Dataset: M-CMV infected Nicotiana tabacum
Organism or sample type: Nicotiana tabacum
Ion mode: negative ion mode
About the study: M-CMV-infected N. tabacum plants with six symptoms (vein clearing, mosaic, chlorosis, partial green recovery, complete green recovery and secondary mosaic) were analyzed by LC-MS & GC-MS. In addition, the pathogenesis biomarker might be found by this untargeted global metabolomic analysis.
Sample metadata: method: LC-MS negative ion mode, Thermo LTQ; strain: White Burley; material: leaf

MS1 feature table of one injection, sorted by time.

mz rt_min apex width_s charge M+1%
751.4 5.51 1.3e4 11 1 54
807.7 5.51 8.6e3 3 1 41
297.4 5.52 6.0e4 5 1 21
205.2 5.52 3.2e4 2 1 14
267.4 5.52 1.2e4 3 - -
518.6 5.52 1.1e4 18 - -
409.4 5.53 9.0e4 2 1 22
483.4 5.53 8.6e4 2 1 25
683.6 5.53 2.4e4 2 1 48
834.7 5.53 2.0e4 6 - -
367.5 5.53 7.3e3 5 - -
286.6 5.53 4.4e5 2 1 17
305.3 5.53 1.8e5 2 1 20
285.5 5.53 1.0e5 2 - -
489.3 5.53 6.6e4 2 1 24
832.7 5.53 3.4e4 7 - -
381.4 5.53 2.4e4 2 1 21
763.6 5.53 2.1e4 2 - -
646.8 5.53 1.1e4 21 1 49
373.4 5.53 1.1e4 4 - -
461.5 5.53 7.5e3 3 - -
355.4 5.54 1.6e4 2 - -
523.5 5.54 1.3e4 3 1 36
284.4 5.54 1.3e4 2 - -
356.4 5.54 7.5e3 3 - -
675.3 5.55 1.7e5 2 1 31
697.5 5.55 4.9e4 2 1 41
773.5 5.55 1.0e4 13 1 74
255.3 5.55 1.6e6 2 1 18
510.9 5.55 4.7e4 2 - -
534.9 5.55 4.2e4 4 1 20
709.6 5.55 1.3e4 9 - -
396.4 5.55 1.2e4 3 - -
601.2 5.55 8.5e3 1 - -
587.5 5.55 7.6e3 3 1 48
741.6 5.55 7.4e3 4 - -
473.4 5.56 4.6e5 2 1 33
509.5 5.56 1.5e4 2 - -
301.1 5.56 1.4e4 1 1 16
401.4 5.56 1.4e4 3 1 33
805.7 5.56 1.1e4 3 1 29
425.4 5.56 1.1e4 2 1 19
435.4 5.56 1.0e4 2 1 19
534.2 5.56 8.1e3 2 - -
861.5 5.58 8.6e3 3 - -
469.5 5.58 8.3e3 2 - -
459.5 5.58 1.9e4 4 1 33
423.3 5.58 1.6e4 2 1 24
863.4 5.58 9.8e3 8 - -
846.4 5.58 8.2e3 10 - -
495.4 5.58 7.7e3 4 - -
513.3 5.59 5.0e4 2 - -
179.0 5.59 3.4e4 222 - -
476.4 5.59 1.3e4 2 - -
321.4 5.59 1.1e4 2 - -
727.2 5.59 9.7e3 1 1 48
857.7 5.59 9.0e3 6 - -
613.3 5.59 7.8e3 3 1 42
831.0 5.59 7.3e3 5 - -
281.3 5.60 1.2e6 2 1 19
489.4 5.60 1.0e4 2 - -
627.4 5.60 9.1e3 3 1 39
313.3 5.61 1.7e4 2 1 17
941.5 5.61 1.1e4 22 - -
839.7 5.61 5.3e4 4 1 47
877.7 5.61 9.6e3 2 1 66
592.0 5.61 8.0e3 4 1 38
437.4 5.61 7.5e3 2 - -
677.3 5.62 1.5e4 3 1 42
886.6 5.62 9.2e3 4 - -
457.4 5.62 8.2e3 2 - -
955.5 5.62 7.5e3 16 - -
299.3 5.63 6.9e4 2 1 25
302.6 5.63 6.0e4 2 1 15
184.1 5.63 1.7e4 141 - -
953.6 5.63 1.5e4 9 - -
844.9 5.63 1.1e4 12 - -
967.4 5.63 7.3e3 2 1 71
513.3 5.64 1.1e5 2 1 25
93.0 5.64 2.6e4 254 1 7
915.4 5.64 2.2e4 9 1 51
792.7 5.64 1.4e4 6 - -
471.5 5.64 1.2e4 2 - -
327.5 5.64 1.2e4 4 1 29
476.5 5.64 2.2e4 2 1 34
331.4 5.65 2.2e5 51 1 24
349.2 5.65 1.5e4 2 - -
860.3 5.65 1.5e4 35 - -
348.5 5.65 9.6e3 4 - -
307.5 5.65 8.5e3 2 - -
219.2 5.66 6.9e4 3 1 17
743.6 5.66 6.4e4 5 1 51
485.5 5.66 6.0e4 2 1 28
269.4 5.66 5.4e4 2 1 17
336.5 5.67 5.2e4 3 1 26
380.0 5.67 1.0e4 3 - -
398.1 5.67 9.8e3 4 - -
529.6 5.67 9.5e3 3 1 46
295.5 5.67 8.6e3 5 1 27
791.7 5.67 2.6e4 6 - -
412.0 5.67 2.2e4 3 1 28
923.5 5.67 1.3e4 7 - -
583.5 5.67 1.2e4 2 1 37
937.5 5.68 8.4e4 13 1 82
677.4 5.68 1.3e4 2 1 42
339.5 5.68 1.1e4 4 - -
923.0 5.68 1.1e4 5 - -
861.4 5.68 1.0e4 5 - -
667.5 5.68 7.5e3 6 - -
499.5 5.69 1.9e5 2 1 31
580.1 5.69 1.2e4 2 1 32
829.7 5.69 1.2e4 4 1 75
400.3 5.70 2.6e4 4 - -
511.5 5.70 1.8e4 2 1 41
924.5 5.70 8.6e3 12 - -
599.4 5.71 1.4e4 6 1 44
356.4 5.71 1.2e4 3 - -
725.6 5.71 8.1e3 6 - -
399.0 5.71 8.0e3 6 - -
437.4 5.72 1.3e4 2 1 18
513.5 5.72 1.1e4 2 - -
525.5 5.73 4.6e4 2 1 28
676.4 5.73 3.9e4 3 1 60
364.3 5.73 3.0e4 2 1 24
722.5 5.73 2.2e4 2 1 33
763.7 5.73 1.6e4 10 - -
650.6 5.73 1.3e4 2 1 66
379.4 5.73 1.2e4 2 - -
461.6 5.73 1.1e4 3 1 35
953.5 5.73 1.1e4 3 - -
363.3 5.73 9.8e3 2 - -
416.4 5.73 8.6e3 3 - -
318.6 5.74 4.6e6 2 1 20
317.8 5.74 1.7e6 2 - -
637.7 5.74 3.4e5 3 1 45
636.7 5.74 2.5e5 2 - -
316.9 5.74 2.4e5 2 - -
635.6 5.74 7.2e4 3 - -
664.5 5.74 2.5e4 3 1 36
764.6 5.74 2.0e4 3 1 54
634.7 5.74 1.7e4 3 - -
670.5 5.74 1.6e4 2 1 32
711.0 5.74 1.6e4 2 - -
721.6 5.74 1.5e4 3 - -
394.8 5.74 1.3e4 2 - -
955.8 5.74 1.2e4 2 1 37
669.5 5.74 8.6e3 2 - -
674.8 5.74 8.1e3 2 - -
675.4 5.75 1.3e4 3 - -
277.4 5.75 1.2e4 2 - -
653.5 5.75 1.0e4 2 - -
663.8 5.75 9.8e3 4 - -
452.4 5.76 3.0e4 2 1 27
580.2 5.76 1.1e4 3 1 36
593.6 5.76 7.5e3 2 - -
602.0 5.76 7.4e3 2 - -
594.1 5.77 1.8e4 2 1 38
186.2 5.77 1.6e4 41 - -
157.2 5.77 1.5e4 2 - -
629.2 5.77 1.2e4 2 1 32
283.4 5.78 2.5e6 2 1 19
568.1 5.78 3.1e4 2 - -
729.2 5.78 1.7e4 2 1 63
858.7 5.78 1.4e4 4 - -
329.1 5.78 1.4e4 4 - -
853.7 5.78 1.0e4 2 1 55
615.3 5.78 7.7e3 2 1 42
640.6 5.78 1.8e4 2 - -
527.5 5.78 1.1e4 2 - -
628.8 5.78 8.0e3 3 - -
855.7 5.78 7.7e3 5 1 76
885.4 5.78 7.6e3 7 - -
641.4 5.79 6.0e4 2 1 38
404.5 5.79 1.4e4 49 - -
394.9 5.80 2.9e4 2 - -
277.4 5.80 2.4e4 2 1 19
560.6 5.80 1.7e4 5 - -
351.2 5.80 1.2e4 2 - -
515.2 5.80 1.2e4 2 1 18
350.5 5.80 1.1e4 2 - -
751.4 5.80 8.9e3 8 - -
777.5 5.80 7.3e3 8 - -
345.4 5.81 4.2e5 50 1 27
445.5 5.81 8.6e4 47 1 37
653.4 5.81 2.6e4 2 1 35
660.7 5.81 1.8e4 4 1 43
429.1 5.81 1.4e4 5 1 30
309.4 5.82 5.0e4 2 1 19
227.3 5.82 2.1e4 2 1 17
301.1 5.82 1.6e4 2 - -
667.1 5.82 1.1e4 6 - -
669.5 5.82 8.1e3 7 - -
856.4 5.82 7.3e3 7 - -
379.5 5.83 1.4e4 2 1 18
384.7 5.83 9.2e3 2 - -
666.7 5.83 9.2e3 4 - -
875.7 5.83 9.0e3 30 - -
859.2 5.83 2.7e4 15 - -
803.0 5.83 8.7e3 5 - -
400.3 5.84 3.6e5 2 - -
671.0 5.84 1.6e4 2 - -
689.2 5.84 1.1e4 5 1 60
672.3 5.84 1.0e4 4 1 63
873.2 5.84 1.0e4 3 - -
355.4 5.84 9.5e3 3 - -
431.5 5.84 8.4e3 4 - -
166.1 5.84 7.5e3 47 - -
283.4 5.85 1.4e6 4 1 21
715.2 5.85 3.9e5 3 1 49
91.0 5.85 3.2e5 4 1 5
135.0 5.85 2.8e5 4 1 5
714.5 5.85 1.1e5 3 - -
375.1 5.85 4.3e4 3 1 24
703.0 5.85 2.1e4 6 1 44
393.1 5.85 2.1e4 2 1 28
723.5 5.85 1.6e4 4 1 37
432.8 5.85 1.4e4 4 - -
417.5 5.85 1.2e4 11 - -
355.0 5.85 1.0e4 4 - -
448.7 5.85 7.9e3 5 - -
167.1 5.85 7.8e3 4 1 19
419.2 5.85 7.3e3 3 - -
400.9 5.86 1.5e6 3 1 19
357.1 5.86 1.0e6 4 1 19
847.7 5.86 1.7e4 4 1 84
432.0 5.86 1.2e4 2 - -
419.5 5.86 1.0e4 5 - -
395.3 5.86 8.4e3 3 - -
433.5 5.86 8.0e3 7 - -
356.4 5.86 1.7e5 4 - -
843.7 5.86 3.3e4 8 1 77
789.6 5.86 1.8e4 45 1 63
861.6 5.86 1.6e4 4 - -
874.7 5.86 1.5e4 31 - -
398.5 5.86 1.4e4 3 - -
418.5 5.86 1.3e4 5 - -
701.6 5.86 1.0e4 3 - -
846.5 5.86 9.5e3 8 - -
513.3 5.87 4.0e4 6 1 33
761.7 5.87 1.1e4 23 1 64
405.5 5.87 1.1e4 4 - -
671.5 5.88 1.2e4 2 - -
808.4 5.88 7.6e3 5 1 64
403.5 5.88 4.7e4 15 - -
860.1 5.88 1.3e4 4 - -
334.6 5.88 7.7e3 2 1 22
745.3 5.89 3.8e5 5 1 41
327.5 5.89 1.5e4 2 - -
773.3 5.89 9.6e3 5 - -
328.8 5.89 7.2e3 3 - -
517.6 5.90 3.1e4 22 - -
845.5 5.90 1.6e4 25 - -
779.6 5.90 9.0e3 5 1 55
759.7 5.91 3.4e4 31 1 66
887.2 5.91 7.3e3 15 1 55
559.6 5.91 3.1e4 23 - -
527.5 5.91 1.1e4 4 - -
373.3 5.91 9.9e3 10 - -
909.3 5.91 8.2e3 5 1 51
646.8 5.91 7.7e3 27 - -
570.1 5.92 2.4e4 2 1 28
353.3 5.92 1.8e4 4 1 31
542.0 5.92 1.1e4 2 1 45
480.5 5.93 1.3e5 2 1 34
279.3 5.93 3.0e4 2 1 27
396.4 5.93 1.6e4 2 - -
297.4 5.93 1.5e4 3 1 24
556.0 5.93 7.5e3 3 - -
873.6 5.94 1.8e4 31 - -
886.2 5.95 1.6e4 17 - -
695.6 5.95 1.4e4 5 1 52
847.7 5.95 9.2e3 5 - -
743.6 5.97 6.1e4 6 - -
599.4 5.97 3.9e4 2 1 46
527.5 5.97 3.3e4 2 1 28
461.5 5.97 1.2e4 2 1 32
383.5 5.97 9.8e3 3 - -
861.3 5.99 9.8e3 2 - -
885.3 5.99 8.7e3 16 - -
777.5 5.99 7.8e3 13 - -
373.6 6.00 7.5e3 5 - -
279.4 6.00 4.4e4 2 1 23
397.0 6.00 3.7e4 2 1 25
719.7 6.00 3.4e4 7 1 46
353.1 6.00 3.3e4 3 1 26
837.7 6.01 4.3e4 3 1 58
423.5 6.01 1.7e4 3 1 34
773.7 6.01 7.4e3 21 - -
872.3 6.01 7.3e3 14 - -
747.3 6.02 7.3e4 6 1 38
857.3 6.02 1.9e4 2 - -
863.2 6.02 1.4e4 11 - -
518.6 6.03 1.4e4 21 1 54
409.3 6.03 8.2e3 2 1 27
907.3 6.03 2.0e4 5 1 57
899.7 6.03 1.7e4 3 - -
693.5 6.04 1.4e4 4 1 48
862.2 6.05 2.2e4 19 - -
350.7 6.05 1.4e4 2 1 24
173.0 6.06 1.6e4 49 - -
955.8 6.06 7.8e3 4 1 36
741.5 6.06 9.8e4 5 1 42
817.6 6.07 2.5e5 8 1 43
709.6 6.07 7.6e3 3 - -
674.9 6.09 6.8e4 4 - -
561.7 6.10 8.0e3 22 - -
311.5 6.11 8.7e4 2 1 22
793.7 6.12 1.3e5 8 1 48
831.6 6.12 4.5e4 6 - -
373.0 6.13 4.3e4 2 1 26
329.1 6.13 3.1e4 3 1 16
815.7 6.15 3.9e5 6 1 45
937.5 6.15 1.3e4 7 1 69
707.7 6.18 1.3e4 3 1 42
667.5 6.18 8.2e3 6 1 66
280.4 6.19 1.5e4 3 - -
680.8 6.19 9.2e3 12 - -
847.6 6.20 1.1e4 5 - -
355.1 6.20 9.7e3 4 - -
681.7 6.20 8.0e3 6 - -
711.6 6.20 8.0e3 4 - -
329.1 6.21 2.7e5 3 1 18
848.4 6.21 1.6e4 8 1 45
398.9 6.21 1.0e4 7 - -
372.9 6.22 4.8e5 2 1 15
255.4 6.22 4.5e5 2 1 18
90.9 6.22 1.3e5 2 - -
135.0 6.22 1.2e5 2 1 4
328.6 6.22 9.7e4 2 - -
659.3 6.22 5.3e4 2 1 44
372.2 6.23 7.7e4 4 - -
913.4 6.23 2.9e4 4 - -
714.6 6.23 1.2e4 3 1 34
861.4 6.23 8.2e3 3 - -
745.6 6.23 7.3e3 4 - -
845.3 6.24 1.3e4 7 - -
872.4 6.24 7.4e3 3 - -
914.4 6.25 1.6e4 4 1 31
144.9 6.27 2.7e4 13 - -
143.0 6.43 7.4e3 31 - -
